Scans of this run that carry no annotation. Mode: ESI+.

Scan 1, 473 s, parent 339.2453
#1 119.9661:10
#2 129.0886:31
#3 153.1650:18
#4 196.9762:14
#5 206.8200:20
#6 208.2105:17
#7 223.9363:9
#8 251.2224:16
#9 263.0948:12
#10 266.2583:20
#11 284.9878:25
#12 295.2047:17
#13 317.1063:13
#14 336.3808:14
#15 337.1014:100
#16 337.2281:21

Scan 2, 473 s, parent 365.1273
#1 105.0078:55
#2 114.0354:59
#3 142.9894:78
#4 158.9455:100
#5 168.9988:47
#6 172.0735:53
#7 178.8142:55
#8 198.8775:72
#9 289.2506:64
#10 325.1634:38
#11 325.2639:62
#12 326.1331:78
#13 352.9520:62
#14 355.8596:22
#15 363.1656:33
#16 363.2870:60
#17 363.3287:22

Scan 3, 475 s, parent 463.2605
#1 84.9631:25
#2 116.9918:11
#3 157.1093:25
#4 205.1920:19
#5 228.8991:23
#6 244.7599:24
#7 246.1833:19
#8 257.1087:13
#9 299.2576:21
#10 313.2236:18
#11 316.2957:26
#12 349.2753:15
#13 350.2617:13
#14 361.2419:18
#15 363.2572:25
#16 378.6552:13
#17 381.2001:25
#18 383.3108:100
#19 384.3179:31
#20 386.3116:15
#21 399.1460:23
#22 399.3130:18
#23 441.2622:26
#24 445.2850:19
#25 452.3053:28
#26 455.3242:15
#27 460.2982:19
#28 461.3194:14

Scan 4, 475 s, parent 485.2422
#1 166.0981:76
#2 191.1073:82
#3 213.1048:63
#4 272.9482:39
#5 309.2768:63
#6 330.1174:65
#7 343.2311:51
#8 347.3326:41
#9 348.2494:45
#10 349.0447:41
#11 351.1264:82
#12 361.2797:57
#13 366.3478:69
#14 381.2934:61
#15 398.3074:100
#16 453.2964:98
#17 465.3723:53
#18 466.3259:63
#19 467.3451:53
#20 470.3403:47
#21 483.3211:82
#22 483.3684:69

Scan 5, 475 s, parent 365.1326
#1 158.9583:8
#2 170.9946:5
#3 236.9208:10
#4 266.0184:5
#5 312.0974:3
#6 316.2744:8
#7 338.9194:9
#8 340.1811:9
#9 359.8794:1
#10 361.0641:3
#11 362.2261:4
#12 363.2799:5
#13 363.3900:4
#14 363.4203:4
#15 365.1379:100

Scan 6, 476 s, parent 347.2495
#1 146.8082:79
#2 185.9637:67
#3 194.1732:65
#4 195.9495:65
#5 216.8714:90
#6 220.1135:50
#7 247.7986:42
#8 295.6870:63
#9 301.2125:38
#10 307.1587:100
#11 313.2019:69
#12 316.1889:60
#13 322.9561:42
#14 327.2734:29
#15 327.3022:46
#16 343.7432:29
#17 345.1690:90
#18 345.2618:85

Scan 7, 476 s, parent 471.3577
#1 121.0629:79
#2 163.1534:66
#3 163.1712:28
#4 197.0264:10
#5 214.8070:48
#6 226.9545:62
#7 281.2068:51
#8 305.0381:69
#9 308.8668:30
#10 327.2734:58
#11 329.1664:49
#12 349.6690:49
#13 351.3166:54
#14 366.2480:18
#15 371.3123:46
#16 375.2847:44
#17 404.4313:54
#18 405.3044:48
#19 419.2217:69
#20 431.3793:28
#21 449.2408:51
#22 451.3653:39
#23 466.5443:34
#24 468.2760:66
#25 469.2178:48
#26 469.2738:34
#27 469.3438:100

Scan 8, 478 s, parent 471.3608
#1 129.0704:15
#2 177.1281:13
#3 191.0821:4
#4 197.1130:10
#5 202.0419:10
#6 257.2455:11
#7 264.1999:10
#8 314.3053:8
#9 316.1960:13
#10 336.9284:10
#11 349.3304:6
#12 401.3073:6
#13 405.2923:12
#14 409.3494:3
#15 414.2932:4
#16 415.2579:10
#17 432.3058:2
#18 432.8439:10
#19 435.3735:6
#20 453.3565:12
#21 456.3730:14
#22 467.2840:9
#23 468.4335:9
#24 468.5067:9
#25 468.8542:4
#26 469.3383:7
#27 469.3816:10
#28 471.3587:100

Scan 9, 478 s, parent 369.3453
#1 96.0908:30
#2 104.0250:24
#3 105.0696:31
#4 119.0891:24
#5 133.0992:26
#6 135.1130:24
#7 147.1121:26
#8 161.1259:27
#9 175.1496:26
#10 205.1859:28
#11 219.2020:30
#12 235.1286:26
#13 235.2415:23
#14 237.1472:26
#15 268.2538:21
#16 271.2602:26
#17 273.2701:21
#18 287.2737:26
#19 301.2063:30
#20 313.3040:30
#21 313.9984:28
#22 323.3103:30
#23 339.2523:25
#24 349.2858:29
#25 367.1421:47
#26 367.1933:24
#27 367.2848:36
#28 369.3503:100

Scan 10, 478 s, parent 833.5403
#1 147.1171:62
#2 203.0929:76
#3 271.2077:82
#4 281.1334:84
#5 294.9345:82
#6 351.2041:76
#7 366.1376:75
#8 425.3280:64
#9 479.3039:75
#10 481.2973:62
#11 489.3343:91
#12 511.3301:64
#13 523.3537:62
#14 580.4348:87
#15 674.4348:73
#16 713.4179:80
#17 755.1033:98
#18 783.5046:89
#19 787.5601:96
#20 805.6312:65
#21 812.1466:73
#22 818.5345:69
#23 819.6111:80
#24 829.5270:75
#25 829.6245:96
#26 830.5396:64
#27 831.5018:100
#28 831.5461:87

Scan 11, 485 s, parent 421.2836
#1 105.8682:38
#2 133.0877:52
#3 149.9600:30
#4 226.9455:57
#5 247.1380:65
#6 252.2897:76
#7 252.9192:33
#8 258.0570:49
#9 287.1017:100
#10 290.2398:33
#11 294.2445:59
#12 313.2019:56
#13 342.1767:62
#14 343.8429:70
#15 351.3421:54
#16 355.2102:37
#17 376.8943:56
#18 393.1872:56
#19 403.2994:54
#20 405.3632:86
#21 406.3523:68
#22 418.5008:64

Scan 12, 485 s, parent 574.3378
#1 230.7815:17
#2 263.1237:13
#3 276.1268:12
#4 277.2260:11
#5 296.3033:12
#6 327.2194:11
#7 335.1771:11
#8 338.1022:13
#9 339.2120:14
#10 342.2687:15
#11 363.1238:10
#12 391.2951:12
#13 394.1349:11
#14 435.2490:12
#15 449.8232:14
#16 478.4894:12
#17 479.3954:11
#18 480.1365:12
#19 518.8331:14
#20 533.7774:13
#21 539.9987:15
#22 540.3583:100
#23 540.6556:13
#24 540.8600:23
#25 541.8583:14
#26 549.8203:12
#27 571.8754:15
#28 572.4213:14

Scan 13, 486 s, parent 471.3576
#1 135.0815:79
#2 135.1254:66
#3 210.1106:79
#4 232.1280:77
#5 271.3262:71
#6 271.8642:82
#7 279.0321:77
#8 300.2328:97
#9 319.2227:69
#10 320.0624:61
#11 320.2334:56
#12 339.3250:60
#13 340.7098:71
#14 348.2382:56
#15 360.7124:76
#16 372.1956:79
#17 388.2818:66
#18 395.3258:61
#19 413.2979:61
#20 415.2627:56
#21 435.3909:56
#22 451.3618:92
#23 454.3012:66
#24 463.3168:58
#25 463.3448:61
#26 465.9305:100
#27 469.3383:58
#28 469.7275:65

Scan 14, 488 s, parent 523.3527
#1 87.0471:13
#2 191.0606:11
#3 222.0939:9
#4 223.1036:12
#5 252.7932:9
#6 272.0416:9
#7 309.2840:9
#8 313.2625:8
#9 318.7217:11
#10 319.2834:9
#11 365.3049:8
#12 373.2065:10
#13 407.4359:10
#14 413.1000:8
#15 429.2582:12
#16 450.4662:9
#17 461.4907:9
#18 462.8128:9
#19 462.8770:8
#20 465.4627:12
#21 469.1845:10
#22 469.3224:8
#23 478.6952:11
#24 479.3835:8
#25 485.3591:7
#26 507.3785:9
#27 520.3701:8
#28 521.3497:100

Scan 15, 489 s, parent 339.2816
#1 108.9937:16
#2 125.9043:13
#3 129.0933:9
#4 195.1177:8
#5 212.2016:11
#6 212.7500:15
#7 234.2935:13
#8 246.8788:13
#9 262.2661:7
#10 281.1139:15
#11 283.0092:12
#12 286.7077:12
#13 296.7700:13
#14 297.8613:13
#15 302.3505:8
#16 319.7242:15
#17 321.2278:12
#18 325.8856:15
#19 327.6881:6
#20 337.0605:10
#21 337.1066:100

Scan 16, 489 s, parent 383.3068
#1 117.0671:75
#2 150.0700:57
#3 153.9347:29
#4 168.9834:53
#5 177.0013:90
#6 202.8324:86
#7 203.9167:49
#8 215.0875:53
#9 215.1751:69
#10 240.2410:67
#11 249.2706:75
#12 254.8478:98
#13 271.0902:80
#14 273.3133:71
#15 300.1948:75
#16 307.7002:65
#17 308.1437:24
#18 332.1529:100
#19 339.3409:61
#20 341.1949:67
#21 342.1588:67
#22 344.1830:78
#23 381.1107:96
#24 381.3097:67

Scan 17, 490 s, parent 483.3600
#1 95.0888:80
#2 153.1554:64
#3 171.1021:62
#4 172.8632:71
#5 179.1846:84
#6 190.1098:67
#7 224.1988:76
#8 227.1252:91
#9 244.8721:60
#10 270.9461:60
#11 274.7961:58
#12 308.2206:82
#13 335.1668:73
#14 353.0497:78
#15 373.2293:76
#16 382.3279:71
#17 397.1999:65
#18 413.2615:98
#19 418.4934:75
#20 441.2497:87
#21 445.2640:60
#22 447.4338:87
#23 452.3043:85
#24 460.7766:75
#25 467.3667:62
#26 474.1812:58
#27 481.3643:93
#28 481.8136:100

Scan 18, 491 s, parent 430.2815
#1 158.9784:49
#2 177.1205:55
#3 226.9463:59
#4 243.1621:64
#5 249.9374:65
#6 294.9468:45
#7 307.1788:60
#8 311.2917:80
#9 312.2983:54
#10 313.2801:53
#11 319.1872:46
#12 330.7507:53
#13 341.3091:46
#14 344.2719:58
#15 362.2338:42
#16 389.2552:64
#17 397.2833:53
#18 406.9899:60
#19 415.2263:58
#20 419.2920:51
#21 419.8097:48
#22 419.8464:73
#23 425.3003:46
#24 427.3107:63
#25 427.3643:100
#26 427.8160:52
#27 428.3359:37

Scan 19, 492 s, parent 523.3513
#1 95.0850:46
#2 105.0672:38
#3 190.2114:38
#4 232.8821:40
#5 298.3426:35
#6 299.3438:37
#7 300.2846:49
#8 303.0848:39
#9 311.1945:21
#10 338.1029:36
#11 361.6772:30
#12 388.8862:67
#13 447.7918:33
#14 450.1197:44
#15 459.1334:31
#16 460.8836:28
#17 471.4764:45
#18 479.2483:28
#19 479.4095:40
#20 483.7248:26
#21 503.3783:44
#22 505.3808:26
#23 508.7557:30
#24 519.7731:29
#25 520.0499:29
#26 521.2852:38
#27 521.3388:100
#28 521.3949:46

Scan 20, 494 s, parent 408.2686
#1 108.0253:5
#2 129.9266:6
#3 163.1408:16
#4 225.8136:23
#5 253.1916:16
#6 256.2124:19
#7 269.2089:8
#8 269.2448:7
#9 269.3395:4
#10 295.2526:15
#11 298.3455:7
#12 327.1835:18
#13 329.1846:15
#14 339.2928:18
#15 352.3876:5
#16 364.7338:15
#17 365.2700:14
#18 366.2025:7
#19 368.2125:19
#20 388.2499:16
#21 391.2913:17
#22 396.3113:20
#23 405.2965:5
#24 405.4167:11
#25 406.2227:16
#26 406.2905:24
#27 408.2743:100

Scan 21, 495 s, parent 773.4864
#1 133.0897:5
#2 158.9702:5
#3 225.2600:5
#4 226.9516:4
#5 292.8899:4
#6 293.1761:5
#7 316.2271:4
#8 430.9030:4
#9 451.3219:5
#10 473.2434:4
#11 498.8824:9
#12 504.5913:4
#13 508.2506:5
#14 528.3776:4
#15 566.8966:5
#16 613.4143:5
#17 685.7484:6
#18 697.5781:6
#19 703.3619:5
#20 705.2506:4
#21 705.5074:100
#22 706.3860:6
#23 706.5135:49
#24 707.3647:7
#25 707.5076:13
#26 708.5295:4
#27 728.5011:7
#28 771.4988:8

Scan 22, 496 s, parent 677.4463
#1 125.0924:20
#2 137.0592:20
#3 158.9654:20
#4 305.1769:27
#5 337.1043:17
#6 351.2709:20
#7 365.1249:18
#8 365.1491:27
#9 404.9315:20
#10 425.2169:21
#11 444.8597:20
#12 465.2165:17
#13 472.8979:20
#14 514.4715:19
#15 540.8773:19
#16 561.4030:20
#17 587.3068:18
#18 589.3924:22
#19 631.4648:20
#20 645.2634:19
#21 655.8071:19
#22 656.0789:21
#23 656.7517:20
#24 661.5536:19
#25 673.9796:19
#26 675.0599:20
#27 675.4150:19
#28 675.5054:100

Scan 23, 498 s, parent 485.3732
#1 107.0822:66
#2 209.1453:62
#3 258.2334:100
#4 275.9554:62
#5 277.1967:48
#6 320.7572:77
#7 323.2573:41
#8 371.2211:57
#9 397.1404:74
#10 411.9396:57
#11 416.1515:56
#12 419.1248:79
#13 420.2910:51
#14 443.2714:28
#15 482.3621:46
#16 482.4080:56
#17 483.0665:64
#18 483.2444:61
#19 483.3089:62
#20 483.3742:54

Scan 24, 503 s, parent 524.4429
#1 88.9964:15
#2 96.0090:10
#3 133.0902:13
#4 177.1142:34
#5 195.1259:18
#6 223.1420:11
#7 239.1469:10
#8 270.3206:11
#9 283.1774:13
#10 284.1588:12
#11 306.9883:12
#12 331.2393:12
#13 331.3153:11
#14 357.2881:16
#15 368.0448:10
#16 443.9796:12
#17 455.2493:22
#18 457.2840:14
#19 475.2911:11
#20 479.8407:10
#21 483.2312:17
#22 484.2323:11
#23 503.4002:10
#24 505.3983:11
#25 507.4240:100
#26 508.4279:24
#27 509.4279:11
#28 522.6057:13

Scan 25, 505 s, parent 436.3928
#1 133.0836:32
#2 152.1029:9
#3 169.8123:8
#4 176.9694:9
#5 177.1151:9
#6 180.9901:10
#7 184.8964:11
#8 194.1929:11
#9 195.1237:31
#10 252.8752:8
#11 254.0667:10
#12 271.1917:9
#13 281.0337:11
#14 283.7831:8
#15 299.0199:15
#16 309.8229:8
#17 313.3112:19
#18 335.7645:10
#19 357.3388:8
#20 360.0964:11
#21 411.3053:8
#22 419.2508:16
#23 419.3704:100
#24 419.4342:12
#25 420.3747:48
#26 421.3596:10
#27 421.3845:8
#28 422.8652:8

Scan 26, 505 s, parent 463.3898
#1 111.1150:32
#2 113.1328:27
#3 116.0700:27
#4 125.0592:31
#5 133.0853:66
#6 141.1723:28
#7 177.1137:24
#8 195.1232:20
#9 205.1320:23
#10 226.9625:20
#11 239.1499:50
#12 240.1548:23
#13 303.8647:24
#14 307.9899:21
#15 313.3155:27
#16 353.3032:23
#17 357.3338:21
#18 375.3469:21
#19 377.3547:14
#20 397.2195:20
#21 397.3311:100
#22 398.1523:19
#23 398.3269:22
#24 402.0139:14
#25 403.3239:29
#26 419.3731:11
#27 421.4012:24
#28 428.5240:13

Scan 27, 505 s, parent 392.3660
#1 109.1017:9
#2 133.0856:10
#3 142.9324:9
#4 151.0963:27
#5 153.1676:7
#6 173.0384:11
#7 225.2579:9
#8 227.0478:1
#9 229.1941:8
#10 265.2560:5
#11 295.0135:3
#12 313.3107:15
#13 323.1998:7
#14 326.7447:8
#15 340.0304:8
#16 342.7885:6
#17 344.3528:8
#18 353.2141:10
#19 353.2964:6
#20 354.1948:5
#21 375.3482:100
#22 376.3527:34
#23 377.1344:6
#24 377.3553:6
#25 377.3857:10
#26 381.4097:2

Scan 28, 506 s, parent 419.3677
#1 133.0828:30
#2 177.1085:30
#3 195.1250:41
#4 196.1197:17
#5 197.1328:20
#6 220.2259:17
#7 225.2608:18
#8 246.0474:15
#9 260.7467:10
#10 263.1466:14
#11 267.3346:12
#12 306.0438:6
#13 308.1924:12
#14 313.3114:19
#15 343.0243:17
#16 353.3021:71
#17 354.3011:34
#18 379.3058:18
#19 382.3120:14
#20 391.7168:12
#21 416.3785:14
#22 419.3723:100

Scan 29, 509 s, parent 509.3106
#1 182.0841:20
#2 220.9265:28
#3 226.9577:22
#4 265.1619:19
#5 283.2502:19
#6 291.2786:19
#7 362.9307:20
#8 373.2751:23
#9 374.8534:16
#10 412.2422:16
#11 417.9151:20
#12 441.3496:19
#13 444.8521:17
#14 447.4671:18
#15 465.2989:24
#16 465.3661:21
#17 470.3270:17
#18 477.7239:23
#19 490.0175:28
#20 494.4775:20
#21 501.9765:25
#22 502.4181:29
#23 503.3286:19
#24 506.3524:100
#25 507.3542:34
#26 507.3668:37
#27 507.4106:24
#28 507.6693:22

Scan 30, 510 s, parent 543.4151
#1 131.0067:80
#2 207.0981:80
#3 262.0277:42
#4 306.1870:87
#5 309.1334:69
#6 336.9354:78
#7 353.3005:35
#8 353.7002:49
#9 362.9425:58
#10 369.2259:27
#11 377.8114:67
#12 430.9174:56
#13 494.9730:100
#14 497.3146:64
#15 529.5748:16
#16 535.3201:24
#17 538.0636:71
#18 540.3756:65
#19 541.3919:93

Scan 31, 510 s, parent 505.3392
#1 157.0994:94
#2 184.8855:51
#3 215.1956:16
#4 313.3047:63
#5 320.8714:57
#6 354.3075:96
#7 366.8014:45
#8 435.1710:55
#9 435.2416:55
#10 441.3209:55
#11 457.8548:35
#12 462.9197:88
#13 463.3370:51
#14 464.3382:90
#15 465.3510:53
#16 467.3519:71
#17 479.9849:76
#18 480.3036:100
#19 481.3376:63
#20 481.3758:69
#21 483.5016:27
#22 489.4014:39
#23 494.8986:14
#24 496.1967:84
#25 502.3428:75
#26 503.3113:55
#27 503.3604:49
#28 503.8115:43

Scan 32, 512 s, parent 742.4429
#1 133.9022:11
#2 135.0770:13
#3 186.8801:11
#4 189.1617:12
#5 337.1022:11
#6 362.9357:12
#7 366.1304:12
#8 445.2561:11
#9 602.9774:11
#10 625.4547:13
#11 626.7894:14
#12 639.3087:11
#13 664.4362:17
#14 673.4691:11
#15 683.4502:16
#16 688.6790:16
#17 706.9808:16
#18 708.4564:100
#19 708.9642:78
#20 709.4559:57
#21 709.9755:12
#22 710.4620:15
#23 738.9633:23
#24 739.3875:18
#25 739.4759:24
#26 739.5199:16
#27 739.7285:14
#28 739.9855:11

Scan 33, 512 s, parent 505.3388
#1 140.9385:25
#2 153.1334:42
#3 208.0962:20
#4 209.1340:57
#5 236.2139:77
#6 270.3243:37
#7 279.3184:49
#8 307.1596:57
#9 320.8630:72
#10 413.4562:78
#11 436.4219:46
#12 440.1596:12
#13 463.2841:63
#14 463.3441:65
#15 467.3499:45
#16 470.3883:51
#17 479.9722:92
#18 480.3298:100
#19 481.2550:38
#20 481.3718:94
#21 502.3610:45
#22 503.2581:71
#23 503.3252:54
#24 503.3668:60
#25 503.4055:43

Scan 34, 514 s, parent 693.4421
#1 107.0860:33
#2 126.0917:32
#3 147.1194:33
#4 211.0922:40
#5 217.1264:44
#6 250.2137:38
#7 294.1829:31
#8 309.3321:39
#9 310.2079:36
#10 311.3025:39
#11 340.4153:48
#12 343.3298:32
#13 397.2148:32
#14 402.2885:38
#15 493.3620:38
#16 620.8816:35
#17 624.4426:32
#18 633.3719:42
#19 664.4290:65
#20 664.4955:38
#21 665.7737:41
#22 675.4480:31
#23 689.5110:40
#24 690.4954:80
#25 690.5126:99
#26 690.5991:31
#27 690.9559:32
#28 691.4387:100

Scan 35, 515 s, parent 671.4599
#1 162.1405:58
#2 223.1683:40
#3 226.9424:40
#4 227.1278:100
#5 228.1338:52
#6 231.1262:45
#7 283.2564:48
#8 329.1302:38
#9 397.2164:81
#10 415.2280:94
#11 416.2219:71
#12 465.2130:69
#13 483.3625:68
#14 533.4415:46
#15 606.3817:43
#16 615.8777:46
#17 620.8865:52
#18 638.8738:48
#19 642.4220:88
#20 642.9107:70
#21 653.4517:66
#22 653.4876:59
#23 657.4546:39
#24 667.4489:49
#25 667.5209:40
#26 668.1124:49
#27 668.6059:40
#28 669.7700:39

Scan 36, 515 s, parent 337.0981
#1 221.1540:100
#2 267.1487:61
#3 275.1618:39
#4 276.7918:56
#5 300.8773:88
#6 322.3304:60
#7 334.6597:37
#8 335.0895:77
#9 335.1937:44
#10 335.3191:70

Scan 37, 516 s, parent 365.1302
#1 158.9642:14
#2 159.9681:6
#3 184.8793:7
#4 228.8892:6
#5 232.0831:6
#6 243.1084:9
#7 282.2152:5
#8 293.0638:5
#9 303.9574:5
#10 342.6807:9
#11 362.1453:5
#12 362.9563:7
#13 363.2217:9
#14 365.1350:100

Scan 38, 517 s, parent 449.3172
#1 175.1442:73
#2 221.1155:92
#3 243.9224:100
#4 292.9960:71
#5 303.0943:68
#6 331.3147:48
#7 352.7983:44
#8 372.0988:16
#9 384.0139:56
#10 402.3124:37
#11 409.2928:42
#12 427.2016:69
#13 446.2756:74
#14 446.3261:15
#15 447.2263:58
#16 447.2953:76
#17 447.3274:73

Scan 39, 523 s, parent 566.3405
#1 226.9564:15
#2 255.2351:10
#3 294.9329:9
#4 303.7289:8
#5 362.9217:12
#6 365.1214:9
#7 430.9221:27
#8 430.9618:8
#9 445.1917:10
#10 482.3151:9
#11 485.3655:15
#12 499.8978:11
#13 524.8390:10
#14 532.3583:100
#15 532.8586:80
#16 533.3541:9
#17 533.3710:17
#18 535.3833:8
#19 542.6379:10
#20 548.4675:8
#21 563.3605:13
#22 563.3943:8
#23 563.8582:10
#24 564.3290:8
#25 564.4963:12
#26 564.6193:9

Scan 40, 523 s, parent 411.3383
#1 123.0131:100
#2 161.1057:78
#3 201.1235:88
#4 233.0790:52
#5 249.2544:56
#6 298.2593:40
#7 339.7510:60
#8 347.8662:48
#9 349.2224:76
#10 409.3090:80

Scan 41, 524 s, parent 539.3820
#1 128.9571:9
#2 142.9415:8
#3 169.0423:13
#4 200.9566:13
#5 206.2074:8
#6 207.1087:5
#7 212.2472:7
#8 284.1410:10
#9 325.1805:5
#10 336.9387:12
#11 396.7661:4
#12 403.9943:7
#13 411.3402:7
#14 467.5154:10
#15 470.3643:7
#16 498.0940:9
#17 503.2868:8
#18 510.3259:10
#19 514.2542:6
#20 529.3344:7
#21 533.1649:3
#22 535.9535:4
#23 536.8524:7
#24 537.3799:7
#25 539.3892:100

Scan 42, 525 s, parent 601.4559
#1 226.9501:27
#2 310.3195:14
#3 351.2294:20
#4 365.1473:15
#5 401.9167:22
#6 498.9383:18
#7 532.3609:12
#8 533.3611:14
#9 533.4114:17
#10 534.3926:14
#11 535.3639:14
#12 563.4460:12
#13 566.3820:17
#14 569.8135:17
#15 582.9297:12
#16 592.9969:13
#17 595.0295:19
#18 598.0580:12
#19 598.3598:19
#20 598.3939:16
#21 598.4523:12
#22 598.8760:13
#23 598.9183:15
#24 599.3534:15
#25 599.4298:30
#26 599.5191:12
#27 599.5922:14
#28 601.4619:100

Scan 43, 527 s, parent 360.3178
#1 95.0849:47
#2 105.0303:61
#3 158.9606:100
#4 174.0058:34
#5 200.7993:43
#6 226.9477:41
#7 261.0297:38
#8 290.8915:40
#9 291.1461:33
#10 302.2188:27
#11 304.3644:38
#12 343.0133:25

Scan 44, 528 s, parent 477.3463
#1 120.0905:84
#2 332.0946:27
#3 373.2982:100
#4 390.7130:43
#5 413.2693:31
#6 435.3906:94
#7 437.2823:49
#8 439.3574:80
#9 444.3090:88
#10 444.8017:80
#11 471.4413:24
#12 473.9944:37
#13 475.3246:57
#14 475.3615:63

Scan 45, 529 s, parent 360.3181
#1 88.1234:45
#2 138.9320:23
#3 158.9594:50
#4 163.0821:21
#5 226.9534:100
#6 243.1676:19
#7 278.8718:16
#8 310.0535:23
#9 333.6808:34
#10 341.8672:22
#11 342.3052:25
#12 357.4039:6

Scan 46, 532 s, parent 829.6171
#1 111.1212:24
#2 120.8987:17
#3 181.1184:19
#4 344.2675:18
#5 349.1892:15
#6 362.7182:21
#7 375.2772:15
#8 381.2345:24
#9 419.2138:19
#10 482.2586:17
#11 488.8459:18
#12 489.3515:17
#13 519.4137:18
#14 523.0990:15
#15 545.3633:16
#16 601.4178:17
#17 692.4850:24
#18 695.7781:16
#19 725.7781:19
#20 739.9378:25
#21 763.4727:17
#22 807.8589:16
#23 825.6511:16
#24 826.6498:23
#25 826.7095:20
#26 827.5989:22
#27 827.7089:17
#28 829.6279:100

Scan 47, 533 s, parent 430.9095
#1 142.1267:14
#2 158.9662:20
#3 197.0040:15
#4 199.0402:16
#5 226.9508:100
#6 227.9871:6
#7 237.8250:18
#8 292.9280:16
#9 294.9369:35
#10 311.2934:26
#11 360.3149:10
#12 363.9358:16
#13 364.2776:11
#14 405.7131:4
#15 416.0410:9
#16 428.3462:18
#17 428.4244:4
#18 429.2364:18
#19 429.3219:21
#20 429.3725:8

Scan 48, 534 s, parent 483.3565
#1 129.9905:55
#2 184.9046:67
#3 191.1433:62
#4 248.0313:42
#5 340.8316:52
#6 341.2616:62
#7 353.2597:36
#8 383.2653:59
#9 395.2670:64
#10 399.3254:78
#11 415.2511:45
#12 441.1792:73
#13 480.3343:66
#14 480.3779:64
#15 481.3593:48
#16 481.4124:47
#17 481.5478:100

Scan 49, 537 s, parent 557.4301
#1 90.9750:51
#2 139.0753:53
#3 169.0453:48
#4 199.2453:43
#5 226.9486:54
#6 251.1564:65
#7 284.0108:46
#8 293.7054:42
#9 329.6614:51
#10 342.3977:46
#11 362.9191:51
#12 389.7887:56
#13 418.0653:47
#14 430.2640:44
#15 457.2281:44
#16 488.8766:52
#17 514.8965:67
#18 516.7181:46
#19 519.4862:47
#20 527.3821:52
#21 538.6999:58
#22 550.3572:65
#23 553.8886:100
#24 554.0990:53
#25 554.3717:51
#26 554.5582:51
#27 554.8801:67
#28 555.7540:48

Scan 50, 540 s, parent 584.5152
#1 161.0629:19
#2 164.8409:23
#3 195.1064:34
#4 199.1611:39
#5 226.9475:33
#6 227.0387:20
#7 227.1991:29
#8 255.2327:66
#9 269.2416:21
#10 273.6982:25
#11 307.1625:35
#12 311.2819:32
#13 311.9283:23
#14 312.2940:29
#15 316.1325:25
#16 337.9305:28
#17 362.9155:20
#18 400.9011:30
#19 430.9168:21
#20 451.3530:26
#21 486.3586:49
#22 547.3593:31
#23 581.0349:37
#24 582.4041:45
#25 582.5999:26
#26 582.8934:29
#27 582.9302:21
#28 584.5228:100

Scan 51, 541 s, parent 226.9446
#1 100.9523:18
#2 145.9486:20
#3 147.9657:26
#4 158.9613:100
#5 160.1044:11
#6 163.9654:34
#7 172.0839:29
#8 181.9309:31
#9 203.0050:24
#10 210.1161:34
#11 225.1382:29

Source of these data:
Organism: Homo sapiens
Mass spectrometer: maXis
Preparation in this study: Moist swabs (50% ethanol), extracted in ethanol-water (1:1); reverse-phase C18 LC, ESI positive, Bruker maXis Impact MS/MS.
Material: skin swab
Extract: ethanol-water (1:1)
Clinical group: healthy
Method: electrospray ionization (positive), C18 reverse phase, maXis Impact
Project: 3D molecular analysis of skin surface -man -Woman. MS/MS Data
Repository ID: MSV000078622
